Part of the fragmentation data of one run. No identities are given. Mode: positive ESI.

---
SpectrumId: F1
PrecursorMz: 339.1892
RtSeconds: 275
mz_values: [61.0889, 106.0870, 108.0437, 108.0824, 120.0818, 122.0600, 122.0854, 124.0746, 126.0921, 136.0170, 136.0747, 137.0798, 144.9864, 152.0709, 164.0703, 165.0132, 165.0758, 166.0806, 172.1301, 175.0977, 182.0794, 225.1621, 230.0350, 234.0835, 257.1101, 261.1579, 289.1513, 321.0903]
intensity_values: [2, 2, 2, 3, 2, 3, 2, 3, 7, 2, 47, 7, 2, 6, 100, 2, 10, 2, 2, 2, 24, 2, 2, 3, 2, 2, 3, 2]

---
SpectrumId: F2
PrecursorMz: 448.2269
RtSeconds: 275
mz_values: [99.0450, 111.0434, 129.1016, 133.0852, 177.1137, 183.0833, 233.0643, 235.1472, 277.0933, 287.1447, 303.1435, 305.1565, 308.1040, 331.1675, 347.1652, 348.1732, 349.1808, 375.1922, 391.1972, 393.2050, 419.2297, 423.2065, 435.2167, 437.2358, 445.2183, 445.7140, 446.2158, 448.2260]
intensity_values: [2, 2, 3, 4, 3, 3, 4, 2, 2, 2, 3, 3, 2, 3, 2, 3, 4, 3, 5, 3, 3, 2, 4, 3, 5, 6, 2, 100]

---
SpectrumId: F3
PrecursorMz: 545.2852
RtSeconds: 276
mz_values: [111.0470, 120.0807, 133.0842, 136.0764, 155.0688, 177.1087, 181.0404, 197.1037, 199.0915, 207.0472, 208.1059, 215.1377, 217.1037, 229.1547, 299.0992, 305.1535, 349.1782, 437.2391, 445.2175, 456.7143, 477.2311, 498.7639, 520.7530, 542.2725, 542.7824, 543.2812, 543.7706, 545.2831]
intensity_values: [6, 5, 9, 5, 7, 6, 5, 5, 5, 6, 5, 8, 6, 5, 5, 11, 5, 5, 5, 7, 5, 6, 5, 24, 41, 16, 7, 100]

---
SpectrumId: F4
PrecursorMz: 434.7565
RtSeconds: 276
mz_values: [99.0448, 122.0657, 129.1030, 133.0860, 140.0648, 155.0704, 175.1212, 177.1085, 199.0971, 217.1031, 220.0237, 236.0034, 261.1293, 287.1536, 295.1450, 305.1551, 307.1662, 331.1717, 331.2328, 334.1696, 347.1712, 349.1839, 391.1911, 393.1070, 393.1982, 394.0965, 415.1920, 419.2271]
intensity_values: [24, 38, 23, 39, 30, 64, 24, 40, 30, 25, 36, 23, 37, 29, 23, 51, 27, 77, 25, 33, 30, 37, 100, 27, 84, 23, 23, 58]

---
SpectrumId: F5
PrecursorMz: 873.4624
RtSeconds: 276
mz_values: [133.0888, 161.0585, 166.0920, 177.1124, 203.1011, 271.1944, 288.1458, 325.1436, 348.0942, 363.0904, 367.1888, 384.1511, 419.6562, 493.1861, 502.1680, 525.1443, 526.2108, 543.2495, 571.7546, 575.7493, 691.7239, 759.1501, 775.9827, 861.3871, 862.5521, 869.5030, 870.4667, 873.4622]
intensity_values: [3, 3, 3, 5, 3, 3, 3, 3, 3, 3, 3, 5, 3, 3, 3, 3, 3, 3, 3, 3, 3, 3, 3, 3, 3, 3, 3, 100]

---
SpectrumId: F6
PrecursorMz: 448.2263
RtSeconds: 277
mz_values: [120.0825, 133.0896, 136.0733, 144.0808, 167.0866, 177.1098, 215.0577, 233.0647, 261.1237, 278.1686, 287.1418, 301.1599, 302.0907, 303.1341, 307.1454, 341.2329, 347.1657, 367.0927, 375.1928, 391.1976, 393.2005, 405.1332, 423.2065, 435.2118, 445.2144, 445.7107, 446.2231, 448.2264]
intensity_values: [8, 10, 5, 7, 5, 5, 5, 8, 5, 5, 5, 5, 6, 9, 6, 6, 6, 6, 6, 6, 5, 5, 8, 10, 8, 8, 7, 100]

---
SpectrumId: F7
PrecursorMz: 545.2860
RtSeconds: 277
mz_values: [133.0851, 136.0762, 150.0522, 155.0705, 157.0976, 157.1333, 166.0554, 185.1303, 187.0942, 195.1109, 201.1178, 217.1117, 229.1460, 261.1285, 277.0907, 305.1521, 306.1547, 349.1859, 393.2013, 415.1880, 437.2317, 481.2639, 520.7675, 542.2741, 542.7811, 543.2845, 543.7802, 545.2848]
intensity_values: [16, 8, 16, 11, 9, 9, 7, 8, 7, 7, 7, 7, 9, 13, 7, 7, 7, 10, 7, 8, 9, 9, 7, 32, 22, 21, 7, 100]

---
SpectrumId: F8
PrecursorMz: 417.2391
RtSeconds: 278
mz_values: [120.0805, 124.0811, 133.0873, 143.0881, 143.1145, 144.0799, 159.0942, 166.0897, 170.0595, 175.0976, 177.1087, 180.0997, 189.0420, 200.1427, 217.0843, 221.1360, 227.1547, 228.0454, 228.1307, 255.1439, 272.1755, 283.7762, 305.1443, 312.0855, 347.1674, 363.1398, 410.1940, 415.2540]
intensity_values: [37, 46, 58, 40, 40, 37, 96, 46, 66, 36, 100, 45, 36, 38, 29, 35, 35, 30, 43, 66, 69, 29, 36, 29, 37, 31, 34, 35]

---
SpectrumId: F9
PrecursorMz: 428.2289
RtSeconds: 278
mz_values: [111.0471, 120.0802, 133.0874, 144.0796, 149.0612, 156.0840, 163.0255, 177.1101, 180.0990, 199.1658, 210.1167, 211.1503, 240.1178, 245.1863, 251.0784, 303.1154, 304.0192, 305.1609, 335.0918, 356.2260, 357.1420, 377.1836, 409.2968, 425.2182, 426.1588, 426.2101, 426.7000, 428.2291]
intensity_values: [14, 15, 17, 22, 9, 11, 13, 21, 9, 12, 9, 13, 9, 14, 10, 16, 13, 10, 10, 9, 10, 9, 9, 12, 10, 35, 9, 100]

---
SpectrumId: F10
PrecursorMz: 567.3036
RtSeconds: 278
mz_values: [133.0859, 134.0895, 137.0564, 173.0772, 173.0846, 177.1099, 180.0994, 181.1033, 195.1236, 217.1065, 218.1062, 233.0723, 243.1225, 247.1123, 257.1360, 261.1288, 287.1521, 305.1560, 349.1892, 371.1691, 375.2089, 393.2131, 437.2302, 564.2853, 564.7908, 565.2881, 565.7837, 567.2966]
intensity_values: [19, 7, 6, 6, 6, 11, 6, 6, 6, 9, 7, 8, 10, 6, 6, 6, 7, 10, 10, 6, 7, 12, 10, 25, 30, 18, 6, 100]

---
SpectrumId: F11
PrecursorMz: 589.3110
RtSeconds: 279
mz_values: [111.0471, 128.1122, 155.0698, 156.0812, 159.0854, 173.0764, 210.1104, 215.1358, 217.1040, 219.1167, 229.1503, 233.1413, 261.1227, 305.1558, 307.0899, 313.0753, 349.1812, 393.2071, 413.1546, 437.2322, 481.2609, 482.2631, 564.7823, 586.3076, 586.8061, 587.3014, 587.8055, 589.3111]
intensity_values: [5, 4, 6, 5, 4, 4, 6, 6, 6, 5, 14, 6, 5, 5, 5, 4, 9, 12, 5, 6, 8, 4, 5, 21, 17, 11, 6, 100]

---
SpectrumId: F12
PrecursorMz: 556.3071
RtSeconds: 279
mz_values: [111.0429, 113.0625, 133.0834, 144.0773, 173.0779, 177.1137, 187.1385, 199.0942, 200.1318, 207.1095, 215.1331, 217.1067, 243.1270, 261.1280, 305.1574, 309.1354, 327.1332, 349.1762, 371.1649, 393.2103, 435.2200, 437.2333, 448.5352, 459.2214, 477.2154, 481.2597, 501.2446, 522.2621]
intensity_values: [34, 38, 55, 49, 33, 67, 28, 53, 33, 29, 62, 62, 45, 57, 86, 32, 42, 100, 52, 94, 27, 76, 31, 30, 36, 27, 35, 34]

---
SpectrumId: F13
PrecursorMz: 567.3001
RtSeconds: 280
mz_values: [111.0445, 120.0803, 133.0871, 136.0784, 155.0711, 175.0921, 177.1116, 233.0712, 239.1523, 243.1228, 261.1287, 305.1603, 321.1183, 331.1825, 349.1833, 393.2090, 437.2317, 478.2151, 506.2766, 521.2422, 542.2789, 542.7674, 548.2183, 551.2839, 564.2895, 564.7883, 565.2908, 567.2971]
intensity_values: [4, 4, 7, 5, 4, 3, 4, 5, 5, 3, 5, 8, 4, 3, 9, 6, 10, 3, 3, 4, 4, 4, 3, 3, 20, 27, 8, 100]

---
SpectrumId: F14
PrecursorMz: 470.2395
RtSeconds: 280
mz_values: [111.0450, 122.0569, 133.0860, 150.0535, 152.0598, 156.0719, 164.0714, 189.0438, 233.0674, 269.1193, 277.0948, 283.1503, 287.1409, 291.0889, 305.1512, 330.1016, 349.1783, 368.0998, 375.1920, 391.1935, 393.2111, 419.2252, 435.2149, 437.2263, 445.2216, 467.2264, 467.7296, 470.2387]
intensity_values: [3, 3, 3, 3, 2, 2, 2, 3, 3, 2, 3, 2, 3, 2, 3, 2, 3, 2, 3, 4, 3, 3, 5, 7, 2, 4, 4, 100]

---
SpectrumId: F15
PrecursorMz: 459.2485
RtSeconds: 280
mz_values: [99.0450, 100.0514, 111.0449, 113.0559, 120.0824, 129.0562, 133.0852, 144.0785, 155.0721, 166.0922, 177.1101, 187.1393, 199.1794, 217.0985, 227.1744, 305.1529, 347.1667, 349.1795, 375.1945, 391.1939, 392.1926, 393.2083, 419.2230, 420.2239, 435.2179, 436.2172, 437.2292, 438.2349]
intensity_values: [56, 25, 39, 25, 27, 21, 55, 31, 21, 22, 38, 28, 34, 27, 21, 47, 28, 60, 38, 55, 25, 74, 32, 27, 85, 26, 100, 25]

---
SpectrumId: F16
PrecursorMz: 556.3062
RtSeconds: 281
mz_values: [99.0445, 111.0435, 120.0797, 133.0891, 134.0868, 155.0748, 177.1093, 195.1242, 197.1269, 215.1366, 217.1042, 229.1479, 233.0962, 243.1132, 261.1291, 261.1618, 263.1120, 286.1874, 305.1523, 349.1814, 375.1938, 385.1926, 393.2093, 394.2127, 431.2303, 437.2364, 438.2339, 481.2577]
intensity_values: [44, 29, 34, 41, 20, 22, 44, 27, 23, 38, 58, 21, 21, 33, 35, 23, 22, 20, 46, 58, 26, 25, 100, 39, 20, 62, 35, 37]

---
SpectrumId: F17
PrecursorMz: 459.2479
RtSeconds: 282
mz_values: [99.0449, 111.0468, 120.0834, 129.0993, 133.0868, 137.0575, 147.0459, 164.0735, 177.1121, 185.1635, 213.1552, 221.1357, 227.1732, 245.1805, 284.0975, 294.1345, 301.1212, 305.1534, 331.1651, 339.2162, 347.1681, 349.1761, 389.1540, 391.1942, 393.2067, 419.2119, 435.2179, 437.2378]
intensity_values: [39, 66, 76, 44, 60, 35, 43, 35, 67, 95, 78, 43, 65, 52, 35, 48, 38, 93, 38, 37, 86, 65, 36, 79, 66, 74, 62, 100]

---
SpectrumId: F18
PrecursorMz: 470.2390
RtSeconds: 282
mz_values: [99.0424, 101.0732, 129.1034, 144.0752, 150.0561, 155.0653, 177.1868, 187.0790, 201.1184, 209.1149, 256.1000, 259.0790, 263.1151, 322.1183, 347.1600, 375.2008, 387.1098, 391.1838, 393.2075, 394.2035, 435.2231, 436.2213, 437.2296, 438.2513, 445.7116, 467.2281, 467.7277, 470.2392]
intensity_values: [4, 4, 4, 6, 5, 5, 4, 4, 4, 4, 5, 4, 5, 4, 5, 5, 5, 4, 4, 4, 6, 5, 6, 4, 4, 5, 8, 100]

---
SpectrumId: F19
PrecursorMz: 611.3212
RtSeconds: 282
mz_values: [109.0660, 111.0440, 133.0860, 155.0635, 157.0864, 175.1043, 177.1148, 178.1080, 188.1068, 217.1022, 261.1277, 287.1433, 305.1589, 349.1825, 350.1863, 393.2075, 401.2136, 437.2351, 449.1689, 481.2593, 503.2379, 521.2463, 547.2625, 555.2933, 608.3129, 608.8209, 609.3104, 611.3246]
intensity_values: [3, 4, 7, 3, 4, 4, 4, 4, 3, 5, 9, 3, 7, 7, 4, 8, 4, 11, 4, 4, 3, 4, 4, 4, 16, 21, 9, 100]

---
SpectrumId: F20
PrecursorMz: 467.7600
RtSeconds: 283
mz_values: [99.0442, 120.0809, 130.0651, 133.0875, 133.9616, 137.0831, 150.0526, 155.0708, 156.0739, 164.0666, 196.0896, 207.0770, 233.0667, 251.0796, 253.0862, 253.1604, 260.1069, 261.1287, 281.1257, 282.1186, 301.1522, 305.1514, 349.1827, 381.2036, 391.1367, 393.2111, 419.2305, 465.1116]
intensity_values: [43, 100, 44, 55, 39, 38, 86, 45, 45, 51, 45, 36, 60, 45, 40, 51, 61, 42, 48, 47, 41, 66, 52, 37, 46, 51, 45, 36]

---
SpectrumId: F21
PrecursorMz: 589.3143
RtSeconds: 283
mz_values: [111.0434, 133.0859, 137.0609, 155.0697, 173.0803, 177.1128, 215.1360, 217.1031, 221.1331, 261.1313, 277.0923, 287.1462, 305.1556, 349.1808, 393.2094, 433.2029, 437.2343, 481.2501, 521.2562, 525.2836, 564.2859, 564.7823, 565.2949, 586.3010, 586.8021, 587.3021, 587.8005, 589.3100]
intensity_values: [3, 11, 2, 3, 5, 4, 2, 3, 2, 3, 3, 5, 3, 4, 6, 2, 4, 2, 2, 3, 3, 2, 3, 17, 19, 9, 3, 100]

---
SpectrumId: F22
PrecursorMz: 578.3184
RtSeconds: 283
mz_values: [131.0670, 133.0862, 155.0701, 159.0915, 173.0782, 177.1101, 186.0882, 199.0943, 217.1062, 229.1525, 243.1205, 244.1244, 261.1280, 305.1536, 349.1836, 350.1821, 371.1662, 393.2048, 394.2073, 437.2366, 438.2481, 473.2444, 481.2622, 503.2539, 521.2585, 525.2791, 548.2859, 565.2780]
intensity_values: [25, 85, 25, 30, 44, 66, 25, 45, 57, 34, 40, 26, 80, 92, 100, 36, 25, 92, 28, 94, 28, 32, 54, 37, 25, 32, 35, 33]

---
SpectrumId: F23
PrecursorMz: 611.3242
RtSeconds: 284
mz_values: [113.0597, 130.0859, 133.0840, 159.0922, 164.0660, 177.1143, 182.0800, 217.0974, 221.1388, 261.1300, 278.1342, 282.1275, 317.1330, 321.1135, 331.1727, 349.1856, 352.1340, 393.1988, 437.2313, 438.2372, 459.2285, 481.2661, 525.2917, 542.2629, 608.3109, 608.8163, 609.3165, 611.3227]
intensity_values: [5, 5, 8, 4, 4, 7, 3, 6, 4, 4, 4, 4, 5, 5, 4, 5, 4, 5, 11, 4, 4, 7, 4, 3, 20, 17, 10, 100]

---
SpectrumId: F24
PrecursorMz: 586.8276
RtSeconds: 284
mz_values: [111.0436, 133.0871, 155.0696, 177.1105, 182.0837, 195.1194, 210.1184, 217.1042, 233.0696, 239.1470, 243.1155, 261.1300, 262.1351, 277.0992, 287.1502, 305.1569, 331.1713, 349.1812, 350.1775, 357.1807, 393.2094, 417.2140, 437.2336, 481.2571, 494.1974, 564.2877, 564.7939, 565.2835]
intensity_values: [31, 100, 46, 47, 21, 26, 29, 53, 27, 24, 31, 51, 23, 25, 26, 65, 36, 57, 24, 22, 63, 21, 82, 45, 21, 54, 58, 26]

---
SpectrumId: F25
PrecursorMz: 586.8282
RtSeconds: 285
mz_values: [111.0465, 131.0706, 133.0857, 155.0700, 175.0975, 177.1096, 195.1217, 199.0921, 217.1049, 233.0712, 242.1503, 243.1216, 261.1302, 277.0932, 287.1411, 305.1550, 306.1597, 331.1739, 349.1808, 350.1880, 393.2047, 394.2252, 437.2320, 459.2210, 481.2585, 503.2508, 525.2836, 564.2864]
intensity_values: [35, 22, 100, 26, 23, 50, 42, 25, 43, 20, 21, 38, 58, 34, 34, 62, 33, 25, 52, 20, 72, 31, 90, 28, 51, 21, 26, 44]

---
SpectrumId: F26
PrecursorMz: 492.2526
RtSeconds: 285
mz_values: [99.0417, 129.1013, 133.0863, 153.0875, 155.0687, 187.1430, 197.1289, 233.0732, 251.0739, 277.0944, 287.1392, 304.1568, 311.1681, 349.1768, 393.2057, 419.2170, 420.2239, 435.2203, 437.2332, 467.2206, 479.2494, 480.2504, 481.2582, 481.3095, 489.2432, 489.7490, 490.2492, 492.2525]
intensity_values: [3, 4, 4, 3, 3, 4, 3, 4, 3, 4, 3, 3, 3, 4, 3, 3, 3, 4, 3, 3, 4, 3, 3, 3, 9, 3, 4, 100]

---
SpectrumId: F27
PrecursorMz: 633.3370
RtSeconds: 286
mz_values: [120.0794, 133.0862, 137.0588, 155.0685, 166.0896, 173.1302, 177.1133, 200.1408, 217.1044, 221.1012, 228.1298, 243.1285, 261.1296, 264.1400, 277.0956, 305.1550, 331.1729, 349.1806, 375.1953, 393.2117, 437.2373, 481.2589, 482.2620, 630.3260, 630.8285, 631.3323, 631.8318, 633.3387]
intensity_values: [3, 8, 3, 3, 2, 2, 5, 2, 6, 3, 2, 2, 3, 2, 3, 4, 3, 6, 3, 8, 11, 5, 3, 12, 13, 11, 3, 100]

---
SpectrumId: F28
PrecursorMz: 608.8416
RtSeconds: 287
mz_values: [111.0450, 113.0600, 133.0858, 137.0591, 155.0694, 173.0763, 177.1121, 217.1045, 239.1456, 243.1194, 261.1306, 277.0926, 283.1747, 287.1495, 305.1580, 321.1209, 344.1728, 345.1780, 349.1832, 365.1435, 375.1955, 393.2086, 437.2350, 463.2419, 481.2618, 521.2464, 586.3059, 586.7983]
intensity_values: [39, 18, 100, 19, 19, 25, 52, 37, 15, 46, 31, 19, 15, 16, 32, 15, 17, 23, 40, 17, 20, 43, 39, 15, 26, 15, 26, 16]

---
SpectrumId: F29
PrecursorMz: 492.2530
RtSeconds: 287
mz_values: [110.0736, 129.1039, 131.1151, 166.0836, 180.1061, 185.1271, 187.1420, 229.1574, 243.1317, 249.1635, 261.1549, 263.1404, 285.1302, 285.1911, 302.1831, 303.1885, 331.1779, 353.2039, 357.2308, 378.1365, 393.1971, 437.2299, 464.2552, 479.2508, 481.2590, 490.2423, 490.2906, 492.2516]
intensity_values: [6, 7, 6, 7, 10, 7, 7, 9, 8, 6, 7, 9, 7, 6, 7, 7, 7, 7, 7, 11, 7, 11, 6, 7, 7, 10, 6, 100]

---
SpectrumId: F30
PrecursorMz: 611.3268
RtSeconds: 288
mz_values: [89.0626, 133.0854, 137.0601, 155.0686, 173.0793, 177.1127, 217.1031, 233.0674, 243.1226, 261.1285, 287.1463, 305.1570, 331.1679, 343.1652, 344.1738, 349.1808, 393.2071, 394.2067, 419.2222, 437.2298, 470.2571, 481.2636, 525.2821, 608.3168, 608.8173, 609.3162, 609.8226, 611.3237]
intensity_values: [2, 9, 2, 3, 2, 5, 3, 2, 2, 6, 2, 4, 2, 2, 2, 5, 8, 2, 2, 5, 2, 4, 2, 10, 17, 9, 3, 100]

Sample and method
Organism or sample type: Homo sapiens
Acquired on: maXis
Study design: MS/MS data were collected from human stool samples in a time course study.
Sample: method: maXis instrument, MS/MS; material: stool
Dataset: Human Stool Study from Human Stool
